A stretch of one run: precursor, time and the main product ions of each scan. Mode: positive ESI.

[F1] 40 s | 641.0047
198.087 87
231.992 63
255.056 71
258.093 84
260.990 68
266.942 71
280.075 71
301.885 89
311.964 89
331.949 131
351.976 84
381.017 66
434.502 66
435.978 66
450.794 95
471.943 66
540.017 131
542.562 66
543.505 89
550.731 68
562.017 84
601.908 79
601.965 97
602.026 494
604.036 79
622.024 124
637.951 79
641.000 999

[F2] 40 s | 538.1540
81.039 24
118.041 33
151.113 24
195.027 25
214.068 21
229.046 21
236.049 347
237.056 35
238.048 39
259.125 29
260.082 23
264.010 21
265.023 24
278.062 101
279.971 24
280.075 999
281.086 43
282.071 100
317.668 32
346.157 21
352.135 20
363.135 21
396.054 21
415.510 25
439.036 34
457.900 21
457.970 20
535.147 23

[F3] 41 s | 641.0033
209.130 82
246.933 85
248.986 97
265.953 85
295.106 100
338.137 79
351.389 79
352.967 76
378.658 121
413.977 79
415.978 170
435.979 85
443.425 76
477.994 76
479.798 85
518.990 91
520.007 146
521.994 128
560.159 88
562.012 134
582.000 88
601.977 85
602.031 483
602.999 82
622.017 91
623.036 88
637.970 125
640.997 999

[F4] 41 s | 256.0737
85.084 40
86.102 15
92.056 119
101.072 34
103.091 183
105.040 15
108.049 157
110.058 18
116.079 39
120.061 35
155.983 34
156.014 999
157.019 42
166.015 16
173.038 27
175.125 37
177.101 15
195.143 11
203.946 16
214.067 72
232.930 15
236.080 19
237.127 20
256.077 154

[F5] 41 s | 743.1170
105.071 34
122.060 36
122.104 158
123.104 40
198.888 36
280.086 45
281.243 36
285.957 40
315.099 47
414.964 43
434.329 33
461.399 34
476.461 37
531.354 43
540.000 88
581.517 52
618.063 37
621.928 87
621.972 55
622.027 999
623.031 66
623.808 51
637.749 40
644.014 211
687.985 40
705.986 128
711.988 36
727.411 36

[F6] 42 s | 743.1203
105.075 120
122.101 370
204.039 42
207.962 42
236.052 47
249.909 37
269.941 53
279.039 36
331.964 40
370.366 48
373.051 42
393.976 80
407.042 46
475.998 51
494.126 54
525.009 42
539.908 42
540.007 87
540.997 60
558.006 50
621.921 60
621.958 50
622.029 999
623.027 122
633.024 50
644.013 212
705.722 48
711.364 48

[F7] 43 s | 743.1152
80.063 43
106.078 54
107.082 40
122.101 464
293.004 36
311.951 45
331.962 57
333.900 37
335.118 37
382.411 41
413.990 47
430.037 36
475.992 63
497.947 49
498.017 44
525.544 39
540.004 96
558.021 70
572.603 36
621.923 37
621.964 114
622.031 999
623.036 211
633.499 44
644.015 168
645.016 53
705.917 52
705.981 43

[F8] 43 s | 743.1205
105.071 40
122.073 35
122.102 364
123.103 82
245.939 26
267.937 26
277.000 25
285.005 32
329.953 25
337.101 25
353.011 29
393.968 34
455.528 45
455.985 36
525.971 25
534.138 32
541.040 45
558.032 36
581.481 27
594.681 26
620.119 29
622.030 999
622.948 32
623.044 136
624.040 31
644.011 147
645.018 31
729.983 47

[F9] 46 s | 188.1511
86.102 430
87.105 60
113.968 40
114.094 40
115.097 80
128.111 999
128.990 50
129.113 55
131.124 117
140.056 40
141.966 52
145.137 735
146.141 99
163.968 45
169.081 57
170.137 70
172.102 60
181.951 40
188.148 293

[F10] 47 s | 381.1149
98.990 57
119.979 47
122.099 556
153.951 125
155.949 53
164.086 47
182.953 53
183.088 49
189.972 87
193.039 49
201.919 95
202.052 999
203.056 148
217.950 66
220.025 51
220.064 248
253.945 47
256.034 66
259.018 62
290.029 51
297.686 47
314.063 49
318.126 49
354.107 66
365.131 49
372.100 240
373.102 53
374.095 68

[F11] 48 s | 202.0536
83.092 62
84.969 51
86.106 73
97.999 51
102.968 40
114.973 51
119.980 87
122.100 999
123.090 42
128.954 78
135.098 38
137.988 44
140.089 36
140.114 160
144.070 40
146.964 35
155.080 33
158.952 29
159.001 36
173.998 44
178.976 45
184.973 45
193.004 38
197.011 65
202.052 138

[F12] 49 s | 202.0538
104.014 55
119.977 273
121.066 35
122.099 999
123.005 49
126.067 80
137.988 42
139.936 28
140.095 44
140.112 124
155.989 39
159.977 65
161.890 30
182.926 39
197.008 27
202.055 278

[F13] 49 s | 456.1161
98.066 67
135.943 138
152.968 130
153.953 268
168.939 79
170.979 457
171.967 130
188.041 73
188.988 152
189.975 171
196.033 67
249.097 65
250.929 156
268.944 142
270.934 102
272.011 69
277.071 65
284.912 160
289.092 67
309.932 65
351.024 286
367.002 104
433.046 156
433.099 999
434.104 146
435.095 132
454.140 87
456.116 156

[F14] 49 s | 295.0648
93.077 73
118.091 73
121.115 93
124.085 89
130.101 115
145.070 77
160.039 70
166.061 102
168.073 109
171.142 86
171.964 86
174.060 105
217.124 83
218.025 96
236.027 124
254.038 310
259.031 70
272.011 89
272.050 999
275.254 83
276.148 73
277.045 131
278.064 77
278.146 99
289.140 160
290.030 86
290.064 316
291.062 80

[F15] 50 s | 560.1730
83.089 16
119.976 26
122.099 446
140.106 40
170.975 14
189.970 18
202.054 999
203.056 85
204.053 22
220.062 189
221.066 34
253.972 17
254.957 27
268.942 34
272.015 14
301.160 68
302.167 14
314.044 23
333.927 29
346.075 43
347.078 19
352.028 20
380.278 15
381.114 288
382.115 24
383.112 44
387.113 19
512.072 15

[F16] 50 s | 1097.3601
122.099 34
123.100 11
197.098 38
202.054 999
203.059 73
204.051 43
220.064 158
221.065 12
301.140 13
333.928 14
376.159 11
381.113 829
382.115 134
383.110 96
468.127 12
560.174 563
561.175 112
562.172 85
563.156 10
646.706 26
739.237 127
740.237 60
741.233 55

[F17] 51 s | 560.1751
83.092 53
119.978 29
122.098 241
123.103 23
188.987 23
199.094 22
202.054 999
202.136 18
203.059 96
204.061 33
205.049 28
220.066 264
221.071 30
243.075 24
272.019 17
306.032 28
333.923 17
346.066 52
346.100 24
360.888 18
378.130 23
381.051 25
381.113 253
382.114 60
383.110 71
387.110 20
416.015 19
433.100 28

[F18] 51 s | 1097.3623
122.099 37
197.099 34
198.101 17
202.054 999
203.057 72
204.047 33
220.064 177
243.078 14
301.155 40
381.113 806
382.115 126
383.107 101
387.103 15
399.121 15
555.215 16
557.161 21
560.106 27
560.173 770
561.179 176
562.175 143
563.182 36
739.137 15
739.235 191
740.192 21
740.242 55
741.235 53
742.219 27
743.218 13

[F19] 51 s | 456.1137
83.093 97
152.967 316
153.950 102
154.964 102
170.058 87
170.976 144
171.965 291
186.949 186
188.989 398
190.999 80
207.001 179
248.050 80
250.930 124
251.113 85
268.945 333
277.129 144
284.911 174
286.958 109
327.158 82
350.986 87
351.023 539
366.990 104
373.011 80
433.012 92
433.100 999
434.113 152
435.094 283
454.260 87

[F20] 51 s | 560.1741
83.093 87
100.120 32
119.975 32
122.098 311
140.108 26
170.979 27
188.071 41
199.097 21
201.997 23
202.054 999
203.054 61
205.104 34
205.812 30
220.063 304
270.937 27
301.158 35
346.016 21
346.069 26
347.073 38
350.044 22
381.115 256
382.117 41
384.114 23
387.102 29
399.115 21
416.009 20
433.100 33
512.074 23

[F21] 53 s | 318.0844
113.077 71
126.986 73
135.926 115
167.998 78
170.030 132
172.046 218
173.053 122
173.989 71
174.060 73
186.026 125
188.039 149
189.968 125
190.982 103
198.022 301
213.068 71
254.045 169
272.047 588
275.029 73
279.137 88
290.059 360
291.065 103
293.025 274
295.023 91
295.066 999
296.071 264
311.043 149
312.911 81
316.098 174

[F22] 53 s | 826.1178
146.061 22
188.074 219
189.077 32
205.100 259
206.103 25
245.934 17
247.941 11
269.938 18
285.951 12
287.950 10
311.951 18
331.954 12
352.954 11
393.971 13
455.987 13
457.985 11
475.991 24
477.987 39
540.015 33
622.029 999
623.032 165
624.033 30
644.014 36
645.023 12

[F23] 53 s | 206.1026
115.060 23
117.062 14
118.070 131
119.073 20
130.072 29
132.085 83
142.068 42
143.077 42
144.085 108
145.090 10
146.063 441
147.067 44
159.096 96
160.078 12
170.065 44
188.074 999
189.077 164

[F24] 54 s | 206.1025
115.058 19
117.064 10
118.070 123
130.069 25
132.084 46
142.069 29
143.077 28
144.084 122
145.087 19
146.064 357
147.066 39
159.096 86
160.079 12
160.099 13
170.062 31
188.073 999
189.077 134
206.104 18

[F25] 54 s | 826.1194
146.063 41
147.065 10
188.073 195
189.074 25
205.100 271
206.103 45
247.931 12
248.919 13
267.943 13
287.946 11
351.953 10
393.969 17
413.977 22
415.976 17
455.988 12
475.989 19
477.984 28
540.003 56
558.017 29
621.903 19
622.029 999
623.032 147
624.042 28
644.013 39

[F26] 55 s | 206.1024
115.059 12
117.064 16
118.069 111
130.070 22
132.085 62
142.070 21
143.078 56
144.085 113
145.088 15
146.064 407
147.068 38
159.096 78
160.080 11
170.064 42
188.074 999
189.076 105
206.104 25

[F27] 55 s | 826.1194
146.064 25
159.093 11
188.074 199
189.079 33
205.100 346
206.101 36
290.928 16
331.955 15
391.967 11
393.970 19
413.979 12
457.976 10
475.999 21
477.989 16
540.009 52
558.025 32
621.931 29
622.028 999
623.034 144
624.041 25
644.012 20

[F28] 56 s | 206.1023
115.058 17
117.062 10
118.070 78
119.073 12
130.071 24
132.084 37
142.069 20
143.076 40
144.084 77
145.087 14
146.064 277
147.066 23
159.096 77
170.064 40
188.074 999
189.077 155
206.106 21

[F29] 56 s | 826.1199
118.071 17
146.064 25
159.105 10
188.074 159
189.078 25
205.100 243
206.102 29
289.949 15
393.973 18
413.974 12
455.989 15
475.991 25
477.983 19
540.007 41
558.022 17
621.916 13
622.029 999
623.029 130
624.035 21
644.009 13

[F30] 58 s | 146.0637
84.963 93
91.060 118
93.065 74
99.047 80
102.975 87
104.015 102
108.031 49
117.060 62
118.070 680
118.093 71
122.025 303
127.044 87
146.064 999

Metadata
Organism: Homo sapiens
Acquired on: impact
Time: day 14
Method: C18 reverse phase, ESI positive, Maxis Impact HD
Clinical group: healthy
Material: feces
Extract: ethanol-water (9:1)
Project: Malawi Legume Study
